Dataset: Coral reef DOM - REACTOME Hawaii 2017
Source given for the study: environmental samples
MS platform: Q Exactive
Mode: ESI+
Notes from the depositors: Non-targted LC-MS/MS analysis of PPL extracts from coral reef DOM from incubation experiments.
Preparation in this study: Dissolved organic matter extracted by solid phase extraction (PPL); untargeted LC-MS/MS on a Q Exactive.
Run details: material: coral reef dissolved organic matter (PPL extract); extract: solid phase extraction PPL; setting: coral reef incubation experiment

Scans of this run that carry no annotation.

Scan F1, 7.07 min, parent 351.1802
Large (15-100%): [119.0858; 135.0806; 145.1011; 157.1017; 159.1172; 171.1172; 173.0961; 173.1332; 175.1117; 199.1477; 201.1271; 203.1065; 217.1227; 227.1432; 231.1383; 241.1584; 245.1534; 255.1390; 259.1688; 269.1531; 273.1481; 287.1638; 291.1219; 305.1740; 315.1583; 333.1694; 334.1720; 351.1797]

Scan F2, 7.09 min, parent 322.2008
Large (15-100%): [304.1902; 322.2011]
Small (0-15%): [83.0493; 87.0441; 101.0598; 107.0856; 115.0753; 119.0700; 121.0648; 121.1009; 124.0758; 129.0181; 138.0910; 164.1071; 178.1224; 185.0809; 192.1385; 219.1229; 220.1331; 222.1487; 238.1441; 258.1557; 286.1801; 287.1271; 287.1628; 304.1600; 305.1371; 305.1722]

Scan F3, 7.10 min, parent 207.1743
Large (15-100%): [83.0856; 85.0648; 95.0854; 99.0804; 105.0702; 107.0855; 109.1013; 111.0802; 119.0854; 121.1010; 123.0803; 133.1012; 147.0806; 147.1168; 149.0964; 149.1325; 151.1117; 161.0960; 161.1323; 189.1273; 207.1742]
Small (0-15%): [91.0542; 93.0699; 123.1168; 125.0962; 137.0962; 175.1120; 189.1637]

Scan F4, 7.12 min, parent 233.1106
Large (15-100%): [151.0325; 233.1108]
Small (0-15%): [83.0856; 145.1013; 159.1168]

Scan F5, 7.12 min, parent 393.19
Large (15-100%): [95.0491; 107.0857; 109.0648; 119.0858; 121.1011; 133.1010; 135.0806; 143.0853; 145.1014; 157.1009; 171.1176; 241.1218; 255.1375; 269.1161; 269.1533; 287.1634; 297.1483; 301.1422; 311.1632; 315.1590; 329.1741; 347.1866; 357.1693; 361.1649; 375.1411; 375.1790; 376.1829; 393.1915]

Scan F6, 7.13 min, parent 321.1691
Large (15-100%): [105.0700; 119.0854; 121.1012; 131.0857; 149.0963; 157.1015; 159.1171; 171.1166; 173.0963; 173.1322; 187.1115; 197.1320; 215.1076; 215.1433; 229.1231; 229.1589; 243.1372; 257.1536; 261.1481; 275.1637; 285.1479; 303.1583; 321.1687]
Small (0-15%): [145.1009; 159.0804; 175.1113; 257.1168; 303.1219]

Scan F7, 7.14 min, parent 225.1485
Large (15-100%): [107.0854; 109.1012; 121.1012; 147.1167; 149.0961; 165.0911; 165.1274; 189.1275; 207.1377; 225.1480]
Small (0-15%): [81.0700; 85.0650; 93.0699; 95.0853; 99.0442; 105.0697; 113.0599; 119.0853; 123.0805; 123.1170; 127.1119; 131.0850; 133.1013; 137.0963; 139.1119; 151.0758; 161.1327; 167.1070]

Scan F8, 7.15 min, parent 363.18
Large (15-100%): [109.0649; 133.1012; 145.1014; 161.0966; 171.1169; 173.0966; 239.1432; 243.1375; 257.1539; 267.1376; 271.1689; 281.1538; 285.1482; 299.1638; 303.1567; 317.1382; 317.1750; 327.1580; 345.1698; 363.1801]
Small (0-15%): [107.0858; 121.1012; 157.1012; 197.1324; 199.1116; 225.1275; 229.1230; 271.1330]

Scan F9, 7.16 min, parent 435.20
Large (15-100%): [93.0700; 95.0854; 99.0441; 107.0855; 119.0857; 121.1012; 123.0802; 133.1011; 135.0804; 151.0758; 157.1014; 161.0960; 163.0755; 171.1163; 173.0952; 185.0963; 191.1066; 215.1075; 225.1292; 255.1385; 311.1641; 325.1429; 339.1590; 353.1750; 357.1695; 371.1868; 399.1777; 417.1905]

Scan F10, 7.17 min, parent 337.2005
Large (15-100%): [97.0284; 151.0754; 207.1379; 235.1328; 337.2006]
Small (0-15%): [119.0854; 123.0805; 129.0546; 159.1165; 161.0963; 171.1167; 175.1116; 179.0710; 189.1275; 191.1426; 213.1275; 217.1223; 231.1377; 245.1537; 259.1325; 273.1484; 277.1427; 287.1636; 291.1583; 301.1424; 305.1741; 319.1531; 319.1904]

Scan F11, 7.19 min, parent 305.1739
Large (15-100%): [129.0182; 135.0803; 145.1013; 151.0756; 157.1013; 159.1170; 171.1170; 185.0808; 245.1166; 245.1533; 259.1332; 259.1678; 287.1274; 287.1638; 305.1744]
Small (0-15%): [133.1010; 157.0128; 161.0961; 168.1750; 175.1117; 189.1275; 199.1121; 199.1482; 207.1382; 213.1281; 227.1432; 241.1221; 241.1585]

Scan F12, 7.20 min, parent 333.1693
Large (15-100%): [105.0702; 119.0857; 133.1016; 143.0859; 145.1015; 157.1015; 159.1169; 171.1164; 183.1170; 185.0959; 195.1164; 199.1121; 209.1325; 213.0912; 213.1270; 225.1277; 227.1434; 241.1223; 241.1586; 255.1378; 269.1533; 273.1488; 287.1641; 297.1480; 315.1221; 315.1587; 315.1958; 333.1700]

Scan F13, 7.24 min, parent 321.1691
Large (15-100%): [91.0541; 215.1063; 229.1586; 243.1378; 257.1539; 261.1474; 275.1640; 285.1483; 303.1584; 321.1691]
Small (0-15%): [95.0856; 119.0855; 121.1012; 123.0805; 133.1014; 157.1014; 159.1169; 171.1167; 173.0956; 173.1325; 175.1120; 185.1328; 187.1116; 187.1484; 201.1272; 211.1477; 215.1435; 303.1220]

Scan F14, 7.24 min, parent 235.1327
Large (15-100%): [151.0754; 177.0910; 235.1328]
Small (0-15%): [105.0697; 107.0854; 109.0647; 119.0857; 123.0804; 131.0853; 133.1009; 147.0808; 147.1168; 149.0961; 157.1011; 161.0964; 161.1325; 163.1117; 171.1168; 175.0752; 175.1119; 179.1069; 189.1273; 193.1223; 203.0701; 203.1064; 217.0860; 217.1230; 217.1582]

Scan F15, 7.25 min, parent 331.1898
Large (15-100%): [285.1844; 313.1788; 331.1913]
Small (0-15%): [105.0698; 107.0855; 135.0806; 149.0964; 151.0753; 157.1010; 159.1168; 171.1169; 173.0961; 183.1164; 185.1325; 197.1331; 199.1479; 211.1116; 215.1071; 225.1277; 229.1223; 239.1431; 257.1179; 257.1538; 267.1389; 267.1718; 285.1485; 295.1684; 313.1441]

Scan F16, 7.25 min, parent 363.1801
Large (15-100%): [105.0700; 157.1017; 171.1169; 239.1430; 253.1583; 257.1548; 271.1688; 281.1500; 285.1490; 299.1638; 303.1576; 317.1752; 327.1588; 331.1632; 345.1696; 363.1794]
Small (0-15%): [119.0856; 123.0806; 145.1013; 159.0803; 159.1166; 177.0912; 199.1119; 213.1273; 229.1225; 243.1382; 299.1320; 317.1383]

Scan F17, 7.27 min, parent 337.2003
Large (15-100%): [97.0284; 151.0754; 189.1273; 207.1380; 235.1328; 337.2005]
Small (0-15%): [93.0700; 105.0698; 133.1013; 145.1014; 159.1172; 161.0959; 173.1326; 175.1115; 179.0699; 191.1429; 203.1065; 213.1272; 217.1219; 231.1378; 255.1373; 259.1327; 273.1485; 291.1585; 301.1424; 305.1739; 319.1534; 319.1905]

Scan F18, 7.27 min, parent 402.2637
Large (15-100%): [112.0757; 130.0862; 163.0754; 171.1168; 173.1324; 211.1481; 337.2157; 384.2535; 402.2646]
Small (0-15%): [83.0492; 93.0700; 95.0490; 111.0440; 119.0856; 120.0806; 121.0648; 131.0856; 137.0597; 143.0854; 145.1012; 147.1168; 151.0754; 157.1014; 169.1008; 175.1484; 197.1326; 253.1580; 366.2420]

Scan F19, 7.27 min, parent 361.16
Large (15-100%): [129.0182; 185.0808; 361.1636]
Small (0-15%): [93.0698; 119.0855; 133.1011; 139.0029; 145.1008; 157.0128; 157.1010; 197.1323; 213.1275; 223.1487; 251.1430; 255.1115; 255.1380; 269.1534; 283.1320; 297.1194; 297.1489; 297.1851; 301.1430; 315.1581; 315.1964; 325.1422; 329.1449; 343.1548; 343.1912]

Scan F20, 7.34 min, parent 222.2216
Large (15-100%): [121.1012; 135.1168; 149.1325; 205.1952]
Small (0-15%): [79.0544; 81.0700; 93.0699; 95.0855; 107.0855; 109.1012; 123.1168; 222.2217]

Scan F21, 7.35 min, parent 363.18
Large (15-100%): [109.0649; 119.0857; 133.1013; 147.0806; 157.1015; 171.1166; 197.1329; 229.1230; 243.1380; 257.1530; 267.1377; 271.1697; 281.1527; 285.1484; 299.1638; 317.1749; 327.1588; 345.1701; 363.1805]
Small (0-15%): [93.0701; 107.0856; 145.1011; 149.0966; 159.1173; 183.1170; 187.1122; 211.1484; 331.1552]

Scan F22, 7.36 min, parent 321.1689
Large (15-100%): [107.0856; 119.0855; 121.1012; 123.0805; 135.0804; 145.1009; 157.1012; 159.1168; 171.1172; 173.0958; 173.1323; 175.1118; 179.1063; 187.1110; 191.1067; 197.1322; 201.1273; 215.1436; 229.1222; 229.1593; 243.1380; 257.1532; 261.1481; 275.1641; 285.1481; 303.1586; 303.1940; 321.1690]

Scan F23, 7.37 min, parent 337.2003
Large (15-100%): [83.0493; 97.0285; 101.0597; 151.0754; 207.1376; 235.1329; 337.2004]
Small (0-15%): [102.0630; 133.1009; 145.1010; 157.1011; 161.0963; 171.1166; 175.1117; 185.1324; 189.1271; 191.1432; 217.1230; 231.1382; 255.1378; 259.1323; 273.1483; 277.1422; 291.1584; 301.1424; 305.1744; 319.1526; 319.1899]

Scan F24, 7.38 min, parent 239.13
Large (15-100%): [105.0335; 163.0753; 194.1176]
Small (0-15%): [95.0492; 109.1011; 119.0855; 121.0647; 123.0442; 133.1009; 149.0600; 161.0961; 177.0916; 179.1067; 193.1226; 207.1019; 221.1178; 221.1510]

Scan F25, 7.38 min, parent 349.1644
Large (15-100%): [93.0698; 119.0857; 145.1013; 157.1010; 159.1172; 163.0754; 171.1168; 173.0961; 183.1170; 185.1323; 187.1118; 197.1330; 201.1269; 211.1486; 215.1072; 239.1434; 243.1372; 257.1536; 271.1327; 285.1482; 285.1842; 289.1436; 303.1579; 313.1422; 313.1801; 331.1528; 331.1903; 349.1638]

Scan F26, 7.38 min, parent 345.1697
Large (15-100%): [175.0752; 193.0858; 211.1114; 225.1270; 281.1528; 285.1484; 299.1632; 327.1591; 345.1692]
Small (0-15%): [119.0855; 121.0647; 145.1010; 149.0960; 157.1011; 169.1011; 171.1169; 183.1164; 187.1115; 195.1161; 197.0955; 211.1481; 239.1429; 243.1374; 253.1585; 257.1540; 267.1369; 313.1151; 327.1250]

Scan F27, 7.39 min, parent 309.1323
Large (15-100%): [107.0856; 117.0910; 121.0649; 143.0854; 147.0802; 159.1168; 161.0962; 175.1119; 189.0899; 193.0865; 195.1014; 197.0811; 199.0753; 203.1066; 217.0864; 231.1016; 231.1373; 245.1171; 245.1538; 249.1107; 259.0969; 263.1285; 263.1635; 273.1481; 277.1427; 291.1222; 291.1588; 309.1308]

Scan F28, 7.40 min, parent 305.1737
Large (15-100%): [107.0856; 109.0648; 129.0183; 157.1016; 159.1170; 161.0966; 171.1168; 173.0963; 185.0809; 185.1319; 199.1482; 201.1275; 205.1224; 219.1375; 227.1427; 229.1221; 241.1588; 245.1537; 247.1326; 259.1698; 263.1640; 269.1534; 287.1278; 287.1637; 305.1743]
Small (0-15%): [133.1015; 143.0854; 145.1011]

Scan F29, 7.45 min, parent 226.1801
Large (15-100%): [81.0700; 83.0856; 95.0855; 107.0855; 121.1012; 163.1481; 180.1747; 226.1799]
Small (0-15%): [79.0543; 93.0698; 97.0648; 97.1012; 100.0757; 109.1011; 110.0964; 111.0805; 114.0914; 124.1121; 125.0961; 131.0856; 135.1168; 138.1277; 173.1324; 181.1588; 190.1589; 198.1853; 208.1335; 208.1694]

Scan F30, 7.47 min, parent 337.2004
Large (15-100%): [97.0284; 151.0754; 207.1380; 235.1329; 337.2005]
Small (0-15%): [119.0860; 123.0804; 129.0547; 133.1012; 145.1012; 157.1011; 161.0960; 171.1172; 175.1119; 179.0699; 189.1274; 213.1278; 217.1227; 227.1427; 231.1382; 245.1530; 259.1328; 273.1484; 291.1591; 301.1417; 305.1737; 319.1533; 319.1901]

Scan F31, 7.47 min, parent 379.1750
Large (15-100%): [95.0490; 107.0854; 119.0856; 121.1010; 129.0180; 135.0800; 145.1008; 157.1012; 165.0907; 171.1165; 173.0959; 186.0835; 187.1120; 213.1276; 255.1372; 259.1322; 273.1479; 287.1639; 297.1476; 301.1433; 315.1585; 319.1530; 333.1677; 343.1540; 361.1636; 379.1734]
Small (0-15%): [81.0700; 95.0855]

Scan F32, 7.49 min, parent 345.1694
Large (15-100%): [253.1214; 281.1530; 299.1637; 327.1588; 345.1694]
Small (0-15%): [95.0492; 107.0854; 109.0648; 119.0857; 133.1009; 145.1009; 157.1008; 161.0963; 171.1166; 195.1170; 197.1329; 199.1124; 211.1119; 221.1326; 225.1274; 225.1636; 239.1424; 267.1371; 285.1492; 299.1270; 309.1479; 327.1205; 327.1943]

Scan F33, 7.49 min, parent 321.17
Large (15-100%): [93.0702; 107.0856; 119.0858; 145.1014; 147.1169; 157.1015; 159.1171; 171.1172; 173.0962; 173.1330; 187.1119; 199.1120; 201.0912; 201.1282; 215.1072; 215.1429; 229.1234; 229.1584; 243.1018; 243.1372; 257.1537; 261.1483; 275.1644; 285.1493; 285.1849; 303.1587; 321.1688]
Small (0-15%): [131.0857]

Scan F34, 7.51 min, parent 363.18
Large (15-100%): [105.0699; 119.0855; 121.1012; 133.1010; 145.1013; 147.1168; 157.1013; 159.1168; 173.1328; 185.1327; 187.1118; 221.1355; 225.1274; 239.1424; 243.1387; 253.1585; 257.1553; 267.1373; 271.1325; 271.1685; 285.1479; 299.1629; 303.1562; 317.1743; 327.1585; 331.1529; 345.1697; 363.1793]

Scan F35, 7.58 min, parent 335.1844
Large (15-100%): [107.0856; 109.0648; 119.0856; 123.0807; 133.1012; 145.1011; 157.1014; 159.1165; 161.0964; 171.1168; 191.1072; 201.1274; 215.1076; 215.1437; 225.1280; 229.1231; 243.1384; 257.1180; 257.1526; 271.1691; 289.1442; 289.1794; 299.1271; 299.1643; 303.1589; 317.1385; 317.1750; 335.1848]

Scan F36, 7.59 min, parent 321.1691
Large (15-100%): [93.0699; 107.0856; 119.0856; 121.1013; 133.1012; 135.0806; 145.1011; 157.1014; 159.1166; 171.1169; 173.1326; 175.1122; 177.0914; 187.1484; 201.0910; 201.1279; 215.1076; 215.1435; 229.1226; 229.1592; 243.1380; 257.1540; 261.1487; 275.1639; 285.1487; 303.1215; 303.1586; 321.1691]

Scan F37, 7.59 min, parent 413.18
Large (15-100%): [209.0785; 227.0889; 309.1299; 413.1797]
Small (0-15%): [83.0490; 95.0856; 105.0701; 109.1011; 119.0857; 127.0368; 131.0855; 133.1013; 143.0856; 145.1013; 147.0806; 151.0756; 161.0960; 161.1331; 211.1121; 213.0730; 223.0942; 223.1131; 225.1280; 229.1225; 313.1242; 327.1414; 378.1617; 395.1834]

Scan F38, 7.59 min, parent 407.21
Large (15-100%): [81.0701; 107.0854; 119.0855; 121.1013; 145.1011; 171.1167; 213.1273; 269.1528; 311.1631; 315.1572; 329.1360; 329.1745; 343.1893; 371.1857; 375.1813; 389.1578; 389.1961; 407.2141]
Small (0-15%): [83.0492; 109.0651; 131.0857; 161.0964; 177.0907; 241.1225; 283.1323; 325.1795; 347.1482; 371.1465]

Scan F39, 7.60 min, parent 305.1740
Large (15-100%): [129.0182; 159.1170; 185.0810; 198.1362; 203.1069; 245.1536; 259.1694; 287.1638; 305.1740]
Small (0-15%): [107.0850; 123.0805; 145.1012; 151.0754; 157.0137; 157.1016; 161.0959; 177.1276; 181.0859; 185.1331; 189.1273; 199.1120; 201.1274; 213.1277; 217.1227; 217.1592; 241.1587; 269.1536; 287.1278]

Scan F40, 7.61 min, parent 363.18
Large (15-100%): [95.0854; 145.1012; 157.1017; 171.1176; 183.1169; 215.1069; 239.1429; 257.1534; 267.1377; 271.1687; 285.1477; 299.1638; 303.1578; 317.1740; 327.1582; 345.1691; 363.1791]
Small (0-15%): [105.0697; 109.0647; 121.1011; 131.0856; 133.1009; 161.0956; 201.1269; 253.1584; 271.1324; 281.1524; 331.1521]

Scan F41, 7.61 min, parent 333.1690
Large (15-100%): [81.0701; 95.0856; 105.0700; 119.0857; 121.1013; 123.0805; 133.1012; 145.1013; 147.0802; 157.1013; 159.1169; 171.1164; 185.1323; 197.1168; 199.1118; 213.1269; 227.1434; 241.1218; 241.1587; 255.1380; 269.1532; 273.1484; 287.1638; 297.1481; 297.1842; 315.1585; 315.1951; 333.1687]

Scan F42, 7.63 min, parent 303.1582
Large (15-100%): [159.0802; 187.0752; 225.1267; 243.1376; 247.0963; 257.1534; 267.1375; 285.1484; 303.1587]
Small (0-15%): [119.0858; 131.0857; 133.1013; 145.1013; 151.0394; 157.1015; 159.1168; 161.0960; 171.1171; 173.0965; 183.1176; 185.1333; 197.1329; 201.0911; 201.1282; 205.0864; 215.1437; 217.0867; 285.1844]

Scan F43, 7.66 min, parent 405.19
Large (15-100%): [95.0489; 119.0856; 121.0646; 121.1013; 145.1008; 277.2165; 369.1695; 387.1798; 405.1899]
Small (0-15%): [83.0492; 93.0698; 95.0854; 107.0855; 123.0805; 133.1011; 147.1166; 151.0753; 157.1020; 173.0958; 175.1123; 199.1129; 295.2274; 299.1637; 313.1788; 327.1584; 341.1744; 361.2688; 373.1654]

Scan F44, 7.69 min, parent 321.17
Large (15-100%): [95.0855; 107.0853; 109.0646; 109.1013; 119.0854; 121.1011; 133.1010; 145.1011; 147.0804; 147.1166; 149.0959; 159.1174; 171.1164; 175.1115; 187.1117; 201.1280; 215.1421; 225.1274; 229.1227; 229.1584; 243.1380; 257.1532; 261.1489; 275.1639; 285.1476; 303.1582; 303.1942; 321.1688]

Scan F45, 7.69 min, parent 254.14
Large (15-100%): [198.0809]
Small (0-15%): [91.0311]

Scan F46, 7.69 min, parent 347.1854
Large (15-100%): [107.0855; 119.0856; 121.1012; 145.1015; 157.1012; 171.1169; 173.1324; 183.1168; 199.1117; 227.1065; 241.1224; 252.2321; 269.1540; 283.1686; 287.1645; 301.1434; 301.1793; 311.1634; 311.3052; 329.1385; 329.1747; 347.1863]
Small (0-15%): [83.0492; 159.1170; 161.0959; 203.1067; 241.1585; 287.1284]

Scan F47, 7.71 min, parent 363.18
Large (15-100%): [257.1540; 271.1691; 281.1532; 285.1481; 299.1642; 303.1588; 317.1743; 327.1585; 331.1525; 345.1695; 363.1792]
Small (0-15%): [105.0700; 107.0855; 121.1011; 133.1010; 145.1013; 157.1011; 169.1014; 171.1170; 173.0964; 187.1116; 217.1216; 225.1274; 225.1645; 229.1224; 243.1010; 243.1377; 257.1177]

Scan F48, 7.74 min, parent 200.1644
Large (15-100%): [81.0700; 85.0649; 95.0855; 105.0699; 119.0855; 123.1167; 147.1168; 165.1275; 183.1380]
Small (0-15%): [79.0543; 83.0492; 83.0858; 91.0543; 93.0699; 97.0648; 97.1012; 99.0805; 107.0855; 109.0650; 121.1012; 123.0804; 128.9507; 135.1169; 137.1325; 146.9617; 153.1273; 182.1540; 200.1647]

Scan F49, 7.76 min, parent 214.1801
Large (15-100%): [81.0699; 95.0856; 119.0857; 147.1166; 165.1278; 182.1542; 197.1539; 214.1804]
Small (0-15%): [79.0547; 83.0855; 91.0546; 97.0649; 99.0808; 105.0701; 107.0854; 107.9119; 109.1007; 114.0024; 121.1005; 123.1169; 161.1339; 162.1689; 164.1427; 172.1692; 196.1362; 204.9609]

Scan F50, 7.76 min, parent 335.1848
Large (15-100%): [105.0699; 107.0855; 109.1011; 119.0856; 121.1012; 123.0804; 133.1013; 145.1017; 161.0961; 171.1166; 173.0961; 185.1333; 186.0914; 215.1070; 215.1432; 229.1224; 243.1377; 257.1543; 271.1338; 271.1690; 275.1285; 275.1636; 289.1789; 299.1644; 303.1567; 317.1374; 317.1748; 335.1847]

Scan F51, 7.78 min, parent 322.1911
Large (15-100%): [136.0757; 160.1121; 322.1910]
Small (0-15%): [137.0836; 145.0890; 150.0913]
